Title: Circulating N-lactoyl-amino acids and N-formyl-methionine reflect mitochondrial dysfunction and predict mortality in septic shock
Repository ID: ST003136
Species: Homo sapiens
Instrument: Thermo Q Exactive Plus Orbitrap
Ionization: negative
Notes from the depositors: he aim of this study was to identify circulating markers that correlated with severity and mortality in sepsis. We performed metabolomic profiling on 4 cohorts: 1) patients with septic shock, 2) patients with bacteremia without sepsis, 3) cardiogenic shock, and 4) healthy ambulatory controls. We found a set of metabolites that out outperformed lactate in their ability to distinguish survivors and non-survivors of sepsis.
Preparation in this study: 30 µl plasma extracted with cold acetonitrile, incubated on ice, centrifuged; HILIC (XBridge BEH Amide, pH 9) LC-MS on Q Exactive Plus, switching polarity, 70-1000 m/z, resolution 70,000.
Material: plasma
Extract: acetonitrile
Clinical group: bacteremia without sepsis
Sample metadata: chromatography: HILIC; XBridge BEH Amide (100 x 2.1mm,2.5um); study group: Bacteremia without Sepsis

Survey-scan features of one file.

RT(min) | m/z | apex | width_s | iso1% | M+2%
3.85 | 533.252 | 1.0e5 | 5 | - | -
3.85 | 507.208 | 1.0e5 | 7 | - | -
3.85 | 242.044 | 9.8e4 | 6 | - | -
3.85 | 159.845 | 7.3e4 | 7 | - | -
3.85 | 123.902 | 7.0e4 | 11 | - | -
3.85 | 110.036 | 4.6e4 | 13 | - | -
3.87 | 96.970 | 1.0e6 | 17 | - | -
3.87 | 191.083 | 1.0e6 | 5 | - | -
3.87 | 336.073 | 6.5e5 | 5 | - | -
3.87 | 217.108 | 5.9e5 | 7 | - | -
3.87 | 201.027 | 4.9e5 | 11 | - | -
3.87 | 132.900 | 4.7e5 | 7 | - | -
3.87 | 220.971 | 4.6e5 | 11 | - | -
3.87 | 315.042 | 4.4e5 | 10 | - | -
3.87 | 267.073 | 4.4e5 | 7 | - | -
3.87 | 231.028 | 4.0e5 | 11 | - | -
3.87 | 530.279 | 3.9e5 | 6 | 29 | -
3.87 | 201.008 | 3.6e5 | 5 | - | -
3.87 | 160.935 | 3.0e5 | 5 | - | -
3.87 | 115.015 | 3.0e5 | 13 | - | -
3.87 | 158.021 | 2.9e5 | 11 | - | -
3.87 | 303.050 | 2.7e5 | 8 | - | -
3.87 | 213.017 | 2.6e5 | 10 | - | -
3.87 | 220.976 | 2.5e5 | 5 | - | -
3.87 | 511.291 | 2.4e5 | 5 | - | -
3.87 | 214.997 | 2.1e5 | 15 | - | -
3.87 | 144.103 | 2.1e5 | 8 | - | -
3.87 | 193.035 | 2.0e5 | 6 | - | -
3.87 | 222.968 | 2.0e5 | 11 | - | -
3.87 | 479.229 | 1.9e5 | 6 | - | -
3.87 | 183.016 | 1.6e5 | 5 | - | -
3.87 | 296.063 | 1.6e5 | 4 | - | -
3.87 | 295.102 | 1.5e5 | 5 | - | -
3.87 | 343.995 | 1.5e5 | 10 | - | -
3.87 | 332.077 | 1.5e5 | 5 | - | -
3.87 | 168.832 | 1.5e5 | 8 | - | -
3.87 | 321.063 | 1.4e5 | 11 | - | -
3.87 | 395.111 | 1.2e5 | 6 | - | -
3.87 | 267.124 | 1.1e5 | 6 | - | -
3.87 | 166.984 | 1.1e5 | 12 | - | -
3.87 | 117.929 | 1.0e5 | 13 | - | -
3.87 | 216.051 | 1.0e5 | 10 | - | -
3.87 | 275.036 | 8.8e4 | 12 | - | -
3.87 | 391.080 | 8.7e4 | 8 | - | -
3.87 | 469.245 | 8.4e4 | 5 | - | -
3.87 | 239.129 | 8.0e4 | 6 | - | -
3.87 | 483.260 | 8.0e4 | 10 | - | -
3.87 | 173.057 | 5.6e4 | 6 | - | -
3.89 | 116.929 | 9.7e5 | 18 | - | -
3.89 | 359.135 | 7.8e5 | 7 | - | -
3.89 | 152.884 | 7.6e5 | 11 | - | -
3.89 | 150.887 | 7.5e5 | 10 | - | -
3.89 | 363.049 | 6.9e5 | 5 | - | -
3.89 | 175.025 | 6.3e5 | 10 | - | -
3.89 | 298.042 | 5.8e5 | 5 | - | -
3.89 | 84.951 | 5.6e5 | 39 | - | -
3.89 | 269.051 | 5.1e5 | 10 | - | -
3.89 | 137.892 | 3.7e5 | 7 | - | -
3.89 | 402.213 | 3.2e5 | 5 | - | -
3.89 | 300.182 | 2.7e5 | 4 | - | -
3.89 | 154.881 | 2.6e5 | 10 | - | -
3.89 | 226.996 | 2.4e5 | 17 | - | -
3.89 | 91.030 | 2.4e5 | 10 | - | -
3.89 | 365.046 | 2.1e5 | 5 | - | -
3.89 | 140.913 | 1.4e5 | 10 | - | -
3.89 | 268.054 | 1.4e5 | 7 | - | -
3.89 | 233.025 | 1.4e5 | 12 | - | -
3.89 | 313.069 | 1.4e5 | 12 | - | -
3.89 | 379.044 | 1.4e5 | 4 | - | -
3.89 | 162.023 | 1.2e5 | 7 | - | -
3.89 | 522.260 | 1.2e5 | 11 | - | -
3.89 | 138.890 | 1.1e5 | 6 | - | -
3.89 | 294.124 | 1.1e5 | 5 | - | -
3.89 | 399.094 | 1.0e5 | 6 | - | -
3.89 | 471.260 | 1.0e5 | 6 | - | -
3.89 | 277.110 | 9.9e4 | 7 | - | -
3.89 | 260.041 | 8.7e4 | 5 | - | -
3.89 | 168.858 | 8.2e4 | 7 | - | -
3.89 | 297.090 | 8.1e4 | 7 | - | -
3.89 | 273.092 | 6.4e4 | 11 | - | -
3.89 | 124.040 | 6.0e4 | 23 | - | -
3.89 | 199.170 | 6.0e4 | 17 | - | -
3.91 | 268.801 | 6.6e5 | 10 | - | -
3.91 | 210.842 | 5.1e5 | 10 | - | -
3.91 | 295.120 | 5.0e5 | 7 | - | -
3.91 | 270.798 | 4.6e5 | 10 | - | -
3.91 | 251.129 | 4.4e5 | 6 | - | -
3.91 | 399.166 | 4.1e5 | 6 | - | -
3.91 | 266.804 | 3.9e5 | 10 | - | -
3.91 | 249.061 | 3.9e5 | 10 | - | -
3.91 | 208.845 | 3.5e5 | 10 | - | -
3.91 | 257.043 | 3.2e5 | 7 | - | -
3.91 | 212.839 | 2.4e5 | 10 | - | -
3.91 | 263.094 | 2.1e5 | 4 | - | -
3.91 | 284.775 | 2.0e5 | 10 | - | -
3.91 | 173.004 | 1.9e5 | 7 | - | -
3.91 | 273.171 | 1.8e5 | 5 | - | -
3.91 | 476.183 | 1.8e5 | 13 | - | -
3.91 | 346.133 | 1.8e5 | 5 | - | -
3.91 | 272.795 | 1.8e5 | 10 | - | -
3.91 | 255.160 | 1.7e5 | 14 | - | -
3.91 | 191.073 | 1.7e5 | 6 | - | -
3.91 | 241.145 | 1.5e5 | 6 | - | -
3.91 | 467.229 | 1.5e5 | 4 | - | -
3.91 | 286.772 | 1.4e5 | 10 | - | -
3.91 | 169.834 | 1.3e5 | 10 | - | -
3.91 | 227.129 | 1.3e5 | 5 | - | -
3.91 | 173.045 | 1.1e5 | 16 | - | -
3.91 | 259.040 | 1.1e5 | 7 | - | -
3.91 | 226.816 | 1.1e5 | 9 | - | -
3.91 | 153.869 | 9.5e4 | 7 | - | -
3.91 | 384.718 | 8.3e4 | 7 | - | -
3.91 | 166.860 | 8.0e4 | 9 | - | -
3.91 | 330.754 | 7.8e4 | 6 | - | -
3.91 | 118.041 | 7.5e4 | 25 | - | -
3.91 | 176.961 | 6.8e4 | 6 | - | -
3.91 | 233.103 | 6.2e4 | 5 | - | -
3.91 | 171.831 | 6.1e4 | 7 | - | -
3.91 | 228.813 | 5.8e4 | 5 | - | -
3.93 | 87.045 | 5.9e5 | 6 | - | -
3.93 | 383.148 | 3.7e5 | 6 | - | -
3.93 | 229.144 | 2.2e5 | 7 | - | -
3.93 | 325.079 | 2.1e5 | 13 | - | -
3.93 | 326.759 | 1.8e5 | 9 | - | -
3.93 | 328.757 | 1.5e5 | 9 | - | -
3.93 | 385.145 | 1.2e5 | 5 | - | -
3.93 | 167.837 | 1.2e5 | 13 | - | -
3.93 | 189.040 | 1.2e5 | 7 | - | -
3.93 | 282.778 | 1.1e5 | 9 | - | -
3.93 | 324.762 | 1.0e5 | 7 | - | -
3.93 | 342.733 | 8.1e4 | 6 | - | -
3.93 | 299.061 | 7.8e4 | 6 | - | -
3.93 | 228.993 | 7.6e4 | 16 | - | -
3.93 | 161.082 | 6.8e4 | 6 | - | -
3.93 | 344.731 | 6.5e4 | 7 | - | -
3.93 | 224.819 | 6.4e4 | 9 | - | -
3.93 | 135.971 | 5.3e4 | 7 | - | -
3.95 | 195.087 | 7.5e5 | 9 | - | -
3.95 | 184.061 | 2.3e5 | 6 | - | -
3.95 | 168.067 | 1.6e5 | 6 | - | -
3.95 | 386.715 | 7.6e4 | 9 | - | -
3.95 | 332.916 | 7.1e4 | 7 | - | -
3.95 | 405.130 | 6.9e4 | 7 | - | -
3.95 | 132.020 | 5.1e4 | 6 | - | -
3.97 | 160.061 | 5.5e5 | 5 | - | -
3.97 | 194.906 | 3.8e5 | 13 | - | -
3.97 | 292.040 | 1.8e5 | 5 | - | -
3.97 | 194.082 | 1.3e5 | 6 | - | -
3.97 | 170.057 | 7.4e4 | 6 | - | -
3.97 | 236.056 | 6.9e4 | 6 | - | -
3.97 | 195.906 | 6.3e4 | 12 | - | -
3.97 | 441.213 | 4.4e4 | 5 | - | -
3.99 | 99.045 | 1.0e6 | 5 | - | -
3.99 | 131.071 | 6.0e5 | 6 | - | -
3.99 | 127.001 | 8.6e4 | 12 | - | -
3.99 | 74.962 | 6.7e4 | 6 | - | -
3.99 | 102.064 | 6.2e4 | 17 | - | -
3.99 | 143.021 | 5.9e4 | 9 | - | -
4.01 | 252.979 | 2.4e5 | 6 | - | -
4.01 | 552.129 | 9.2e4 | 7 | - | -
4.01 | 223.039 | 8.3e4 | 5 | - | -
4.01 | 187.019 | 5.2e4 | 5 | - | -
4.01 | 255.822 | 5.0e4 | 5 | - | -
4.03 | 83.025 | 1.0e6 | 35 | - | -
4.03 | 187.072 | 2.7e5 | 6 | - | -
4.03 | 209.013 | 1.4e5 | 6 | - | -
4.03 | 418.208 | 1.1e5 | 5 | - | -
4.03 | 288.112 | 1.0e5 | 6 | - | -
4.03 | 385.031 | 1.0e5 | 9 | - | -
4.03 | 520.139 | 7.6e4 | 5 | - | -
4.05 | 121.029 | 6.0e5 | 6 | - | -
4.05 | 285.085 | 5.8e5 | 8 | - | -
4.05 | 327.072 | 5.8e5 | 6 | 20 | -
4.05 | 319.000 | 5.2e5 | 7 | - | -
4.05 | 227.104 | 5.1e5 | 5 | - | -
4.05 | 182.032 | 3.9e5 | 8 | - | -
4.05 | 320.997 | 3.4e5 | 7 | - | -
4.05 | 119.947 | 2.1e5 | 24 | - | -
4.05 | 294.993 | 2.0e5 | 5 | - | -
4.05 | 413.016 | 2.0e5 | 5 | - | -
4.05 | 443.156 | 1.9e5 | 6 | - | -
4.05 | 309.100 | 1.4e5 | 5 | - | -
4.05 | 503.087 | 1.4e5 | 5 | - | -
4.05 | 378.955 | 1.2e5 | 6 | - | -
4.05 | 312.908 | 1.1e5 | 5 | - | -
4.05 | 99.020 | 9.9e4 | 34 | - | -
4.07 | 407.172 | 9.6e5 | 5 | 26 | -
4.07 | 116.050 | 9.6e5 | 7 | - | -
4.07 | 487.113 | 6.9e5 | 7 | 27 | 34
4.07 | 315.041 | 4.8e5 | 8 | - | -
4.07 | 94.039 | 4.2e5 | 6 | - | -
4.07 | 204.080 | 3.7e5 | 6 | - | -
4.07 | 142.066 | 2.3e5 | 7 | - | -
4.07 | 327.652 | 2.3e5 | 6 | - | -
4.07 | 545.071 | 2.0e5 | 6 | - | -
4.07 | 303.011 | 1.7e5 | 5 | - | -
4.07 | 231.077 | 1.6e5 | 5 | - | -
4.07 | 279.012 | 1.5e5 | 9 | - | -
4.07 | 288.060 | 1.5e5 | 5 | - | -
4.07 | 219.068 | 1.5e5 | 9 | - | -
4.07 | 159.093 | 9.7e4 | 5 | - | -
4.09 | 351.110 | 1.0e6 | 7 | - | -
4.09 | 283.030 | 1.0e6 | 9 | - | -
4.09 | 367.151 | 7.4e5 | 6 | - | -
4.09 | 113.024 | 5.6e5 | 14 | - | -
4.09 | 366.109 | 4.1e5 | 8 | - | -
4.09 | 247.063 | 2.9e5 | 10 | - | -
4.09 | 283.119 | 2.4e5 | 8 | - | -
4.09 | 115.921 | 1.8e5 | 7 | - | -
4.09 | 655.226 | 1.7e5 | 5 | - | -
4.09 | 238.055 | 1.5e5 | 10 | - | -
4.09 | 262.986 | 1.1e5 | 8 | - | -
4.11 | 276.077 | 1.1e6 | 7 | 8 | 46
4.11 | 269.088 | 9.8e5 | 6 | - | -
4.11 | 279.087 | 9.2e5 | 7 | - | -
4.11 | 425.147 | 7.2e5 | 7 | - | -
4.11 | 288.986 | 4.7e5 | 12 | - | -
4.11 | 291.996 | 4.6e5 | 9 | - | -
4.11 | 390.144 | 4.4e5 | 6 | - | -
4.11 | 343.067 | 4.4e5 | 6 | - | -
4.11 | 270.975 | 4.0e5 | 8 | - | -
4.11 | 383.146 | 3.8e5 | 6 | - | -
4.11 | 356.070 | 3.8e5 | 7 | - | -
4.11 | 335.115 | 3.2e5 | 5 | - | -
4.11 | 276.085 | 3.1e5 | 6 | - | -
4.11 | 143.035 | 3.0e5 | 8 | - | -
4.11 | 183.041 | 3.0e5 | 6 | - | -
4.11 | 273.986 | 2.7e5 | 9 | - | -
4.11 | 350.114 | 2.2e5 | 7 | - | -
4.11 | 72.009 | 2.2e5 | 9 | - | -
4.11 | 424.151 | 2.1e5 | 5 | - | -
4.11 | 117.034 | 1.8e5 | 7 | - | -
4.11 | 371.105 | 1.7e5 | 13 | - | -
4.11 | 259.013 | 1.7e5 | 10 | - | -
4.11 | 283.023 | 1.4e5 | 9 | - | -
4.11 | 84.009 | 1.1e5 | 21 | - | -
4.11 | 294.135 | 1.0e5 | 7 | - | -
4.11 | 220.045 | 7.6e4 | 7 | - | -
4.13 | 263.092 | 1.1e6 | 7 | - | -
4.13 | 71.014 | 1.0e6 | 6 | - | -
4.13 | 185.076 | 9.7e5 | 5 | - | -
4.13 | 117.055 | 9.2e5 | 3 | - | -
4.13 | 227.032 | 8.1e5 | 5 | - | -
4.13 | 115.020 | 7.8e5 | 8 | - | -
4.13 | 272.098 | 7.5e5 | 6 | - | -
4.13 | 93.039 | 7.3e5 | 5 | - | -
4.13 | 171.027 | 7.0e5 | 12 | - | -
4.13 | 428.157 | 6.7e5 | 6 | - | -
4.13 | 118.031 | 4.9e5 | 9 | - | -
4.13 | 74.024 | 4.9e5 | 6 | - | -
4.13 | 222.030 | 4.9e5 | 10 | - | -
4.13 | 146.061 | 3.9e5 | 7 | - | -
4.13 | 351.132 | 3.9e5 | 5 | - | -
4.13 | 282.033 | 3.5e5 | 9 | - | -
4.13 | 359.080 | 3.4e5 | 8 | - | -
4.13 | 196.047 | 3.1e5 | 7 | - | -
4.13 | 148.991 | 2.3e5 | 10 | - | -
4.13 | 273.075 | 2.3e5 | 9 | - | -
4.13 | 89.484 | 2.0e5 | 7 | - | -
4.13 | 235.045 | 1.9e5 | 10 | - | -
4.13 | 339.055 | 1.8e5 | 8 | - | -
4.13 | 119.050 | 1.6e5 | 6 | - | -
4.13 | 427.161 | 1.5e5 | 6 | - | -
4.13 | 138.037 | 1.5e5 | 8 | - | -
4.13 | 219.034 | 1.5e5 | 8 | - | -
4.13 | 442.142 | 1.2e5 | 12 | - | -
4.13 | 246.067 | 1.2e5 | 9 | - | -
4.13 | 134.865 | 1.1e5 | 12 | - | -
4.13 | 220.022 | 8.8e4 | 6 | - | -
4.13 | 272.989 | 7.7e4 | 7 | - | -
4.15 | 207.058 | 7.9e5 | 7 | - | -
4.15 | 174.037 | 6.4e5 | 10 | - | -
4.15 | 337.057 | 5.6e5 | 5 | - | -
4.15 | 246.075 | 5.6e5 | 9 | - | -
4.15 | 160.040 | 4.8e5 | 8 | - | -
4.15 | 176.002 | 4.0e5 | 7 | - | -
4.15 | 204.030 | 3.6e5 | 9 | - | -
4.15 | 144.045 | 3.2e5 | 10 | - | -
4.15 | 242.052 | 2.9e5 | 7 | - | -
4.15 | 328.151 | 2.8e5 | 6 | - | -
4.15 | 265.036 | 2.4e5 | 7 | - | -
4.15 | 209.067 | 2.1e5 | 14 | - | -
4.15 | 227.129 | 2.1e5 | 13 | - | -
4.15 | 114.024 | 1.8e5 | 9 | - | -
4.15 | 143.108 | 1.4e5 | 43 | - | -
4.15 | 287.990 | 1.3e5 | 8 | - | -
4.15 | 283.012 | 1.0e5 | 8 | - | -
4.15 | 291.000 | 9.6e4 | 10 | - | -
4.15 | 398.104 | 7.2e4 | 12 | - | -
4.17 | 202.068 | 5.9e5 | 5 | - | -
4.17 | 92.064 | 5.8e5 | 7 | - | -
4.17 | 205.078 | 4.5e5 | 5 | - | -
4.17 | 250.073 | 2.7e5 | 10 | - | -
4.17 | 218.049 | 2.7e5 | 8 | - | -
4.17 | 164.000 | 1.6e5 | 7 | - | -
4.17 | 192.998 | 1.3e5 | 8 | - | -
4.19 | 235.039 | 4.1e5 | 3 | - | -
4.19 | 627.374 | 2.3e5 | 6 | - | -
4.19 | 202.072 | 1.5e5 | 8 | - | -
4.19 | 348.174 | 1.1e5 | 6 | - | -
4.19 | 204.064 | 1.1e5 | 8 | - | -
4.19 | 286.068 | 6.5e4 | 6 | - | -
4.21 | 221.006 | 5.3e5 | 7 | - | -
4.21 | 280.071 | 2.3e5 | 5 | - | -
4.21 | 244.094 | 1.7e5 | 5 | - | -
4.21 | 109.041 | 9.9e4 | 52 | - | -
4.21 | 135.027 | 9.0e4 | 13 | - | -
4.21 | 189.077 | 8.6e4 | 8 | - | -
4.21 | 122.024 | 6.5e4 | 8 | - | -
4.21 | 84.029 | 6.3e4 | 30 | - | -
4.21 | 156.066 | 4.5e4 | 5 | - | -
4.23 | 231.068 | 6.5e5 | 7 | - | -
4.23 | 287.058 | 6.0e5 | 5 | - | -
4.23 | 234.078 | 5.3e5 | 7 | - | -
4.23 | 290.068 | 5.1e5 | 5 | - | -
4.23 | 167.013 | 2.2e5 | 5 | - | -
4.23 | 230.072 | 2.0e5 | 5 | - | -
4.23 | 115.076 | 1.7e5 | 62 | - | -
4.23 | 146.025 | 1.4e5 | 6 | - | -
4.23 | 156.041 | 1.3e5 | 5 | - | -
4.23 | 388.107 | 1.2e5 | 5 | - | -
4.23 | 249.078 | 1.1e5 | 6 | - | -
4.23 | 118.969 | 1.1e5 | 8 | - | -
4.23 | 98.967 | 1.0e5 | 22 | - | -
4.23 | 127.040 | 1.0e5 | 7 | - | -
4.23 | 97.030 | 8.5e4 | 5 | - | -
4.23 | 102.064 | 8.2e4 | 22 | - | -
4.23 | 187.019 | 8.2e4 | 12 | - | -
4.23 | 177.016 | 7.1e4 | 7 | - | -
4.23 | 177.022 | 5.5e4 | 14 | - | -
4.25 | 116.072 | 8.7e5 | 5 | - | -
4.25 | 186.077 | 7.5e5 | 5 | - | -
4.25 | 201.113 | 6.3e5 | 6 | - | -
4.25 | 99.009 | 5.2e5 | 6 | - | -
4.25 | 345.155 | 4.9e5 | 6 | 16 | -
4.25 | 131.084 | 4.8e5 | 6 | - | -
4.25 | 174.017 | 4.7e5 | 5 | - | -
4.25 | 159.077 | 4.6e5 | 5 | - | -
4.25 | 203.071 | 4.5e5 | 6 | - | -
4.25 | 190.072 | 4.4e5 | 5 | - | -
4.25 | 173.057 | 3.7e5 | 5 | - | -
4.25 | 158.082 | 3.1e5 | 8 | - | -
4.25 | 223.097 | 2.9e5 | 3 | - | -
4.25 | 294.156 | 2.5e5 | 5 | - | -
4.25 | 185.022 | 2.5e5 | 11 | - | -
4.25 | 418.208 | 2.2e5 | 6 | - | -
4.25 | 185.043 | 2.2e5 | 5 | - | -
4.25 | 88.041 | 1.9e5 | 13 | - | -
4.25 | 228.064 | 1.4e5 | 6 | - | -
4.25 | 96.009 | 1.3e5 | 93 | - | -
4.25 | 321.100 | 1.3e5 | 7 | - | -
4.25 | 293.014 | 1.3e5 | 5 | - | -
4.25 | 180.041 | 1.3e5 | 3 | - | -
4.25 | 210.932 | 1.2e5 | 20 | - | -
4.25 | 99.020 | 1.1e5 | 7 | - | -
4.25 | 242.101 | 9.6e4 | 5 | - | -
4.25 | 191.009 | 9.3e4 | 6 | - | -
4.25 | 267.108 | 9.0e4 | 7 | - | -
4.25 | 419.228 | 8.0e4 | 8 | - | -
4.25 | 495.260 | 7.7e4 | 15 | - | -
4.25 | 145.051 | 5.7e4 | 19 | - | -
4.25 | 102.038 | 5.0e4 | 7 | - | -
4.25 | 241.144 | 5.0e4 | 17 | - | -
4.26 | 212.090 | 6.9e5 | 6 | - | -
4.26 | 200.061 | 5.9e5 | 6 | - | -
4.26 | 94.039 | 5.2e5 | 7 | - | -
4.26 | 151.061 | 3.1e5 | 7 | - | -
4.26 | 170.080 | 2.2e5 | 6 | - | -
4.26 | 182.049 | 2.1e5 | 4 | - | -
4.26 | 193.071 | 9.0e4 | 8 | - | -
4.26 | 118.041 | 6.9e4 | 21 | - | -
4.26 | 173.082 | 6.6e4 | 11 | - | -
4.26 | 115.004 | 5.5e4 | 27 | - | -
4.28 | 233.078 | 6.4e5 | 6 | - | -
4.28 | 143.046 | 4.2e5 | 6 | - | -
4.28 | 201.053 | 1.9e5 | 7 | - | -
4.28 | 296.073 | 1.8e5 | 5 | - | -
4.28 | 203.050 | 9.1e4 | 6 | - | -
4.28 | 99.957 | 6.9e4 | 5 | - | -
4.28 | 188.093 | 6.2e4 | 7 | - | -
4.28 | 275.072 | 5.6e4 | 5 | - | -
4.30 | 265.044 | 9.0e5 | 7 | 15 | -
4.30 | 301.021 | 8.3e5 | 6 | 10 | 26
4.30 | 103.015 | 5.7e5 | 5 | - | -
4.30 | 91.051 | 4.5e5 | 5 | - | -
4.30 | 220.062 | 3.1e5 | 8 | - | -
4.30 | 172.958 | 2.1e5 | 7 | - | -
4.30 | 237.098 | 1.4e5 | 5 | - | -
4.30 | 407.068 | 1.2e5 | 6 | - | -
4.30 | 216.056 | 1.2e5 | 5 | - | -
4.30 | 383.024 | 1.1e5 | 6 | - | -
4.30 | 328.039 | 1.0e5 | 7 | - | -
4.30 | 297.119 | 9.9e4 | 6 | - | -
4.30 | 152.034 | 9.5e4 | 11 | - | -
4.30 | 358.979 | 8.6e4 | 4 | - | -
4.30 | 329.021 | 7.4e4 | 6 | - | -
4.30 | 360.976 | 7.4e4 | 5 | - | -
4.30 | 117.929 | 6.4e4 | 20 | - | -
4.30 | 316.994 | 5.9e4 | 5 | - | -
4.30 | 125.035 | 5.4e4 | 8 | - | -
